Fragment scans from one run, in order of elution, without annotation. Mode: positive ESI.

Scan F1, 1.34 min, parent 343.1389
99.011(3.5)
105.032(46.7)
122.102(4.3)
123.044(3.8)
163.074(100.0)
164.077(18.2)
165.080(6.0)
240.240(3.5)
284.286(3.5)
326.013(4.6)

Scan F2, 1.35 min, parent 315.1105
105.033(26.0)
123.079(6.2)
133.099(7.2)
149.058(100.0)
150.061(30.9)
177.088(7.8)
204.135(6.2)
250.933(7.8)
253.190(6.2)
277.111(6.5)

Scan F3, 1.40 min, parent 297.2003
111.119(9.5)
215.198(10.2)
239.235(20.0)
240.236(9.5)
241.155(17.2)
242.158(9.3)
257.245(100.0)
258.248(24.6)
275.255(47.6)
276.257(12.1)

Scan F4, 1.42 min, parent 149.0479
105.032(100.0)
106.037(9.8)
110.974(11.2)
113.964(11.2)
116.051(19.2)
117.024(10.3)
130.016(9.8)
131.998(11.2)
134.007(10.3)
136.994(10.3)

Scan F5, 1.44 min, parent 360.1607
105.033(51.7)
106.034(3.6)
116.052(15.2)
163.074(100.0)
164.076(13.8)
165.080(8.3)
165.109(4.6)
169.064(3.6)
257.246(3.9)
343.330(4.0)

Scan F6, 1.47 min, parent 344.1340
105.032(35.4)
106.036(18.4)
163.074(100.0)
164.076(23.2)
166.081(7.1)
173.098(7.4)
185.084(7.4)
211.062(11.6)
239.136(8.5)
286.944(6.8)

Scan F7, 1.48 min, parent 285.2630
95.082(47.1)
103.073(100.0)
111.078(65.5)
115.076(54.0)
135.116(44.8)
145.119(36.8)
153.128(89.6)
167.141(48.2)
219.189(37.9)
247.237(43.7)

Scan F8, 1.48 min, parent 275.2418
107.012(8.0)
111.082(8.3)
117.089(12.3)
145.124(7.1)
153.125(7.7)
201.181(11.1)
219.194(8.3)
239.237(9.7)
257.245(100.0)
258.249(20.0)

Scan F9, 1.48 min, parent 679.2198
105.032(5.8)
164.081(5.3)
316.942(4.6)
337.101(34.7)
338.104(7.6)
339.121(4.6)
365.133(100.0)
366.136(16.2)
367.149(4.6)

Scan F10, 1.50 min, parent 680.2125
290.898(6.1)
313.205(5.5)
337.103(33.5)
338.105(12.0)
340.110(6.4)
355.182(3.8)
365.134(100.0)
366.137(30.0)
367.135(8.7)
528.934(5.5)

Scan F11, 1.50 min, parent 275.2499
101.059(7.0)
105.035(6.7)
121.100(7.0)
149.027(8.2)
194.944(7.3)
233.083(7.6)
240.891(7.0)
257.244(100.0)
258.253(16.6)
273.147(7.3)

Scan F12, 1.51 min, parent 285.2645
103.073(67.3)
107.086(100.0)
125.092(55.8)
131.105(55.8)
137.132(51.9)
145.119(76.9)
149.131(71.1)
163.147(75.0)
243.231(69.2)
269.197(65.4)

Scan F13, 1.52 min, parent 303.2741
101.067(9.0)
103.073(12.9)
163.071(8.1)
183.172(11.6)
191.160(7.4)
201.183(25.2)
231.078(8.7)
263.895(8.1)
285.277(100.0)
286.280(22.9)

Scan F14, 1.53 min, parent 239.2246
105.033(65.5)
121.065(100.0)
145.066(41.4)
147.080(41.4)
153.069(33.3)
163.073(90.8)
173.093(40.2)
187.147(31.0)
208.097(31.0)
222.103(31.0)

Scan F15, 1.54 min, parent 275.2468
103.075(17.0)
125.095(9.6)
135.114(13.5)
145.122(14.3)
160.144(8.9)
163.142(9.3)
187.166(14.7)
229.082(10.4)
257.245(100.0)
258.249(12.0)

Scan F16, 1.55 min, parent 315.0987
105.033(37.6)
121.100(7.6)
149.057(100.0)
150.061(11.9)
156.985(7.3)
161.008(7.6)
177.088(7.3)
233.138(7.0)
289.871(7.6)
312.238(7.6)

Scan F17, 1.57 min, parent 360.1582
105.032(31.8)
116.050(15.8)
128.058(3.6)
163.075(100.0)
164.076(7.3)
232.071(3.0)

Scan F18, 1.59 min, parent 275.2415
103.102(12.7)
117.089(9.6)
119.082(9.6)
135.114(10.0)
144.053(10.0)
149.129(10.0)
215.200(10.0)
257.246(100.0)
258.248(27.4)
273.167(15.1)

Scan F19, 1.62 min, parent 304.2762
95.086(9.9)
111.123(9.9)
167.110(10.6)
181.057(9.5)
195.066(16.0)
199.181(11.0)
253.101(9.5)
285.277(100.0)
286.283(14.5)
287.712(10.6)

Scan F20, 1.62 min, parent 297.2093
107.082(12.6)
109.098(10.8)
119.083(11.1)
221.227(11.7)
239.235(30.2)
241.156(32.6)
257.245(100.0)
258.247(26.5)
275.258(59.1)
276.258(18.5)

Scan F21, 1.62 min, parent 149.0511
105.032(100.0)
109.097(14.6)
116.049(30.7)
117.056(16.1)
121.025(25.6)
130.010(16.1)
147.081(19.7)
147.119(15.3)

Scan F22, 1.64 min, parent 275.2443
97.061(6.5)
103.072(10.8)
119.015(7.3)
123.117(7.6)
167.141(10.0)
194.015(7.3)
235.167(13.2)
257.246(100.0)
258.249(27.6)
273.164(11.1)

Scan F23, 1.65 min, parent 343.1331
99.005(5.9)
105.032(36.5)
106.036(11.8)
163.073(100.0)
164.077(15.5)
166.081(6.1)
212.028(6.4)
265.244(5.6)
303.005(6.1)
309.207(9.9)

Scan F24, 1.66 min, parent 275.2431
103.072(12.3)
125.095(10.2)
131.104(7.5)
163.142(7.5)
167.143(11.7)
237.225(7.8)
257.246(100.0)
258.247(20.4)
259.025(8.7)
273.266(7.5)

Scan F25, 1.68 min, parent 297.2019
127.144(11.4)
177.126(10.3)
219.210(9.2)
239.236(28.0)
240.243(10.9)
241.158(18.2)
257.246(100.0)
258.249(34.8)
275.256(28.5)
276.267(9.2)

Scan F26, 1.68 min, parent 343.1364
105.032(28.4)
106.037(4.6)
132.959(4.1)
145.066(4.3)
163.073(100.0)
164.075(12.0)
184.120(4.1)
188.148(3.9)
300.298(4.8)
311.213(3.9)

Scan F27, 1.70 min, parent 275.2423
104.084(9.3)
123.117(9.0)
127.146(8.1)
131.104(7.5)
181.160(11.7)
201.181(11.1)
245.162(10.5)
257.245(100.0)
258.248(27.3)
273.223(7.8)

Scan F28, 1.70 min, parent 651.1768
158.088(9.1)
307.156(7.9)
314.202(7.9)
335.171(10.3)
335.258(8.3)
337.102(100.0)
338.104(35.3)
355.061(7.9)
454.180(7.9)
499.208(7.9)

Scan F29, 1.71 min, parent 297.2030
97.101(12.1)
101.091(8.9)
107.092(8.0)
149.132(11.8)
155.177(8.0)
239.233(28.3)
257.246(100.0)
258.250(18.3)
259.252(10.9)
275.257(48.1)

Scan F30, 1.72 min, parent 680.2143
103.953(5.3)
163.076(6.3)
168.973(5.6)
337.104(30.7)
337.238(5.6)
338.106(13.5)
365.134(100.0)
366.137(22.3)
420.973(5.3)
593.752(5.6)

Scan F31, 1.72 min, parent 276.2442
103.075(14.5)
107.084(7.4)
109.099(7.1)
139.113(14.5)
165.006(7.4)
166.070(7.1)
216.998(8.3)
257.247(100.0)
258.249(31.6)
259.252(9.4)

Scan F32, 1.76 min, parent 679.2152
105.035(4.5)
163.076(7.6)
243.096(4.7)
337.104(63.4)
337.198(4.3)
338.106(14.7)
365.134(100.0)
366.135(22.9)
367.139(6.7)
372.098(4.7)

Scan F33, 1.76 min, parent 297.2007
117.090(6.7)
137.134(7.0)
145.120(6.7)
147.119(7.0)
239.235(15.1)
241.157(20.5)
257.245(100.0)
258.250(25.1)
275.257(42.6)
289.277(8.8)

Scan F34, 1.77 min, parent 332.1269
105.032(23.8)
149.058(100.0)
150.063(11.4)

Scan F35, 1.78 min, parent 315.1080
105.033(30.9)
133.019(7.1)
149.058(100.0)
150.060(19.1)
165.091(8.6)
211.070(6.5)
268.980(6.8)
272.267(7.1)
281.237(8.0)
313.277(9.3)

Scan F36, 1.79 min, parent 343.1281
101.960(5.6)
105.032(30.9)
106.036(10.2)
130.161(8.7)
137.002(6.1)
163.074(100.0)
164.074(6.6)
244.894(6.9)
323.227(6.4)
340.357(6.1)

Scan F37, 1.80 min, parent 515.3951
91.052(9.9)
116.026(7.9)
143.015(100.0)
144.022(7.6)
145.012(14.8)
172.114(14.1)
179.032(7.6)
329.211(39.5)
330.216(17.4)
448.166(7.9)

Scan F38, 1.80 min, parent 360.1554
105.031(28.6)
106.035(6.6)
116.053(11.6)
149.061(3.1)
163.074(100.0)
164.078(6.5)
211.114(3.3)
295.036(3.1)
313.205(3.2)
336.096(3.3)

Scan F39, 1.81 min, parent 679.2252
105.033(6.2)
145.097(6.2)
291.033(6.2)
337.104(69.6)
338.108(7.4)
343.153(6.2)
365.135(100.0)
366.137(50.0)
367.143(9.5)
423.133(6.5)

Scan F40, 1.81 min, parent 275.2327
111.117(7.7)
117.090(12.9)
135.081(9.4)
149.127(8.1)
159.136(7.7)
171.133(7.7)
173.149(7.7)
233.204(7.7)
257.244(100.0)
258.248(43.2)

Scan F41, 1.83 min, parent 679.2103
149.060(7.6)
261.115(5.8)
337.102(56.2)
337.194(6.4)
338.111(14.9)
365.135(100.0)
366.137(37.1)
376.957(5.8)
535.121(6.7)
576.005(6.1)

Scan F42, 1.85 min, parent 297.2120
97.101(9.2)
109.097(9.7)
117.088(11.8)
177.126(10.2)
239.235(16.1)
241.159(12.3)
257.246(100.0)
258.251(32.0)
275.255(43.0)
276.262(8.4)

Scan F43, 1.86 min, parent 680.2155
157.077(6.0)
203.055(5.8)
269.849(4.9)
296.198(5.6)
337.104(61.1)
338.108(10.1)
365.134(100.0)
366.138(19.9)
491.086(4.9)
586.065(5.4)

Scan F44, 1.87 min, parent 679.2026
105.035(5.4)
163.075(12.3)
268.039(5.9)
337.101(44.5)
338.103(17.2)
339.257(5.4)
365.134(100.0)
366.138(44.5)
585.127(5.7)
621.202(5.7)

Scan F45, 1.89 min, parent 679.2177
243.093(6.4)
270.018(6.1)
272.927(5.9)
337.101(72.8)
338.105(26.5)
362.189(6.6)
365.135(100.0)
366.136(20.1)
367.138(9.3)
461.061(6.1)

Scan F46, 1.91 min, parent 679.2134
149.056(6.6)
163.077(6.3)
268.172(9.1)
337.102(52.0)
337.154(6.6)
338.104(13.7)
365.135(100.0)
366.139(28.6)
391.953(7.1)
397.249(6.6)

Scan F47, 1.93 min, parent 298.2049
95.085(14.8)
103.076(9.9)
117.089(8.1)
239.234(38.9)
241.155(30.4)
242.157(9.9)
257.246(100.0)
258.250(29.2)
275.257(31.9)
276.264(12.6)

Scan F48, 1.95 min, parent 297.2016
103.070(6.9)
107.086(6.2)
109.100(10.0)
123.114(10.5)
219.206(6.5)
239.234(19.4)
242.168(10.5)
257.246(100.0)
258.249(18.5)
275.256(30.6)

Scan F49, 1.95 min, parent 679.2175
163.071(12.2)
224.081(6.5)
337.105(57.7)
338.108(13.3)
339.209(8.1)
351.016(7.3)
365.135(100.0)
365.192(8.4)
366.141(18.4)
367.140(6.2)

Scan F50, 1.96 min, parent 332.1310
105.032(36.2)
106.036(10.8)
116.996(3.5)
149.059(100.0)
150.062(15.1)
151.064(3.7)
191.173(4.3)
262.032(4.0)
289.222(4.7)
330.145(3.9)

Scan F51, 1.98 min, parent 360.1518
105.032(25.0)
106.034(5.6)
116.052(9.6)
149.061(3.4)
155.062(3.3)
163.074(100.0)
164.077(17.2)
295.049(5.7)
295.223(3.3)
319.078(6.0)

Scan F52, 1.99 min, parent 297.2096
105.067(11.3)
117.091(12.4)
133.100(11.6)
201.127(10.0)
239.234(10.0)
241.157(19.0)
257.244(100.0)
258.245(15.6)
275.256(36.7)
276.256(14.8)

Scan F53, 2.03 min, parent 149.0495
94.073(11.1)
95.086(9.1)
105.032(100.0)
116.051(31.3)
117.086(9.1)
130.962(8.2)
132.002(5.8)
133.012(7.8)

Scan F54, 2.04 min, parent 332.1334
105.032(15.7)
106.036(4.1)
109.097(3.3)
137.057(3.1)
149.020(3.0)
149.057(100.0)
150.061(14.0)
151.064(3.1)
158.964(3.0)
257.249(3.1)

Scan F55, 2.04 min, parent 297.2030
109.099(14.7)
117.087(10.3)
161.093(9.0)
163.071(7.2)
239.234(11.6)
241.156(8.8)
257.246(100.0)
258.250(19.9)
275.255(28.9)
276.258(9.0)

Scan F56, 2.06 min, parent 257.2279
93.069(57.2)
105.031(57.2)
113.062(59.5)
163.072(90.5)
164.079(66.7)
188.172(69.1)
207.169(59.5)
219.206(100.0)
232.034(69.1)
237.218(83.4)

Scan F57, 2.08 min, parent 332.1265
105.032(21.5)
106.036(11.5)
116.052(4.4)
136.937(4.0)
145.009(3.6)
149.058(100.0)
150.062(15.2)
152.047(3.8)
197.132(3.2)
263.247(3.6)

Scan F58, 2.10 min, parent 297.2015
121.100(8.3)
163.127(8.6)
177.128(16.4)
239.235(12.2)
241.152(14.9)
242.163(14.0)
257.245(100.0)
258.251(20.2)
275.257(48.8)
276.259(15.8)

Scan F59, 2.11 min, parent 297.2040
103.082(7.6)
159.137(10.7)
173.150(8.2)
237.223(15.2)
239.233(34.4)
241.156(25.9)
257.245(100.0)
258.247(26.5)
275.255(40.8)
276.258(18.0)

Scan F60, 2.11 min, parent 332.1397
94.071(3.8)
105.031(47.2)
106.040(3.9)
136.123(4.3)
149.059(100.0)
150.060(23.2)
167.069(3.6)
170.917(3.8)
172.120(3.4)
233.105(3.9)

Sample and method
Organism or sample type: Homo sapiens
Instrument: maXis
Study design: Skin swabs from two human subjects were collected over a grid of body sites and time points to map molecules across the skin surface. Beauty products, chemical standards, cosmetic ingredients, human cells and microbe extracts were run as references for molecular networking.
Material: skin swab
Project: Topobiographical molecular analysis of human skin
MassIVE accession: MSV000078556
